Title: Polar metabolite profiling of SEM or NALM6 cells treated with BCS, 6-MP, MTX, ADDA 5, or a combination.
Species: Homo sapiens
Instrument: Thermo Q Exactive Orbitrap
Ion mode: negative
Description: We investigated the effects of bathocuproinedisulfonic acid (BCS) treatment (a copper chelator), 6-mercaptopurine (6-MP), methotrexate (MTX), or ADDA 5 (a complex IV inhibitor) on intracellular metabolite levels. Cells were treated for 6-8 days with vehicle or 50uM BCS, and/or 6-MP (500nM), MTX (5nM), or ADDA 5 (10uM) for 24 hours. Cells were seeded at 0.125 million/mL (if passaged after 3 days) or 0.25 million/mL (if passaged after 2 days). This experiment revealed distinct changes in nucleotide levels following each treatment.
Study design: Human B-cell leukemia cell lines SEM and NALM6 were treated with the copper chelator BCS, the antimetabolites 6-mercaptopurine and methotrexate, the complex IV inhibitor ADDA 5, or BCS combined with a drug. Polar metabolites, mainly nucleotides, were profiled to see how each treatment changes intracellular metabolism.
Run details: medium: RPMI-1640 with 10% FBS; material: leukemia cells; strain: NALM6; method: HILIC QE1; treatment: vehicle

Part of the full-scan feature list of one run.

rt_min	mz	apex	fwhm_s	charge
10.19	128.012	5.0e5	11	-
10.19	322.981	4.6e5	6	-
10.22	134.048	2.0e6	8	-
10.22	174.017	1.8e6	11	-
10.22	135.026	1.5e6	6	-
10.22	180.028	5.5e5	8	-
10.25	565.049	6.0e6	8	1
10.25	263.476	5.4e6	8	2
10.25	426.022	4.5e6	8	1
10.25	456.994	2.9e6	8	1
10.25	506.993	2.4e6	8	1
10.25	282.020	1.0e6	6	-
10.25	332.063	8.9e5	4	-
10.25	392.904	8.6e5	8	1
10.25	367.487	6.7e5	8	2
10.25	264.474	6.3e5	6	-
10.25	438.983	5.9e5	8	-
10.25	529.956	5.4e5	4	-
10.25	559.909	4.8e5	8	-
10.38	105.019	6.4e6	5	-
10.38	127.004	2.8e6	6	-
10.38	88.988	2.0e6	15	-
10.38	101.025	1.3e6	10	-
10.41	182.010	3.1e6	8	1
10.41	115.004	3.1e6	8	-
10.41	174.017	2.9e6	6	-
10.41	73.017	2.7e6	6	-
10.41	133.015	2.3e6	10	1
10.41	198.990	2.1e6	15	-
10.41	154.015	1.7e6	15	-
10.41	103.004	1.6e6	8	-
10.41	134.048	1.6e6	6	-
10.41	110.025	1.6e6	16	-
10.41	144.007	9.9e5	6	-
10.41	735.981	9.8e5	6	1
10.41	89.025	9.8e5	15	-
10.41	122.025	8.3e5	15	-
10.41	76.988	8.3e5	6	-
10.41	180.028	7.9e5	6	-
10.41	164.057	7.7e5	10	-
10.41	109.041	7.0e5	15	-
10.41	146.046	6.6e5	8	-
10.41	150.017	6.1e5	6	-
10.41	364.991	6.0e5	5	-
10.41	99.033	5.9e5	6	-
10.41	212.075	5.6e5	6	-
10.41	85.004	5.5e5	15	-
10.41	140.035	4.9e5	8	-
10.41	100.017	4.9e5	6	-
10.41	346.056	4.5e5	5	-
10.44	145.014	5.6e6	15	1
10.44	147.030	4.9e6	16	-
10.44	393.013	3.8e6	5	1
10.44	306.986	3.4e6	5	1
10.44	263.476	3.3e6	9	2
10.44	426.022	3.2e6	7	-
10.44	395.969	2.8e6	3	-
10.44	527.958	2.6e6	6	-
10.44	351.038	2.4e6	4	1
10.44	111.009	2.1e6	16	1
10.44	257.982	2.1e6	5	1
10.44	123.999	2.0e6	8	-
10.44	407.028	2.0e6	5	-
10.44	379.033	1.8e6	3	1
10.44	117.019	1.4e6	16	-
10.44	307.048	1.2e6	4	1
10.44	165.041	1.2e6	15	-
10.44	335.074	1.2e6	6	-
10.44	392.017	1.1e6	3	-
10.44	279.053	1.1e6	4	1
10.44	126.020	1.0e6	15	-
10.44	302.052	1.0e6	6	-
10.44	366.971	1.0e6	5	-
10.44	157.012	1.0e6	15	-
10.44	255.233	9.8e5	5	1
10.44	88.004	9.6e5	15	-
10.44	173.009	8.4e5	16	-
10.44	576.031	6.8e5	4	1
10.44	458.041	6.8e5	12	1
10.44	280.029	6.0e5	3	1
10.44	338.074	5.8e5	5	-
10.44	166.015	5.7e5	15	-
10.44	138.986	5.4e5	8	-
10.44	366.069	5.4e5	5	-
10.44	402.996	5.3e5	5	-
10.44	170.010	5.2e5	15	-
10.44	324.019	5.2e5	3	-
10.44	406.032	5.2e5	3	-
10.44	350.976	4.9e5	6	-
10.44	350.042	4.8e5	4	-
10.44	172.958	4.7e5	8	-
10.44	153.031	4.7e5	13	-
10.44	132.030	4.6e5	13	-
10.46	75.009	3.1e6	11	-
10.46	99.009	1.1e6	16	-
10.49	80.965	9.7e5	11	-
10.52	94.981	7.1e6	8	-
10.52	87.009	1.5e6	15	-
10.52	191.020	1.4e6	10	-
10.52	188.020	6.6e5	11	-
